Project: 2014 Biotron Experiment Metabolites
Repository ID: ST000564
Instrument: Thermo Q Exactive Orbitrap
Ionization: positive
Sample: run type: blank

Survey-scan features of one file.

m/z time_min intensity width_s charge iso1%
443.411 16.68 4.9e4 32 - -
832.581 16.68 8.2e4 12 - -
401.419 16.68 3.6e4 11 - -
834.600 16.69 9.2e4 70 - -
766.535 16.69 6.2e4 16 - -
802.535 16.69 5.3e4 6 - -
798.094 16.69 4.1e4 3 - -
195.123 16.69 3.7e4 7 - -
84.045 16.69 1.3e5 39 - -
794.567 16.69 1.0e5 11 - -
790.620 16.69 7.8e4 130 - -
816.642 16.69 7.0e4 61 - -
161.082 16.69 5.8e4 34 - -
764.556 16.69 5.7e4 17 1 57
209.946 16.69 4.3e4 22 - -
147.067 16.69 3.8e4 11 - -
158.964 16.70 1.4e5 37 - -
72.082 16.71 4.1e5 47 - -
90.056 16.71 2.2e5 67 - -
821.610 16.71 3.7e4 6 - -
89.507 16.71 2.8e5 2 - -
807.572 16.71 1.4e5 24 - -
845.657 16.71 8.1e4 117 - -
706.538 16.71 5.9e4 28 - -
835.604 16.71 5.8e4 11 - -
794.604 16.71 4.8e4 7 1 53
792.589 16.71 4.5e4 10 - -
111.522 16.72 5.8e4 3 - -
754.536 16.72 4.7e4 9 - -
175.098 16.72 4.5e4 25 - -
810.598 16.72 4.2e5 139 1 47
90.507 16.72 3.6e4 5 - -
742.574 16.73 2.5e5 110 - -
732.555 16.73 2.1e5 54 - -
112.062 16.73 8.8e4 46 - -
539.423 16.73 7.6e4 55 - -
795.572 16.73 6.9e4 10 - -
820.608 16.73 6.2e4 15 - -
161.108 16.73 5.5e4 4 - -
352.291 16.73 4.2e4 3 - -
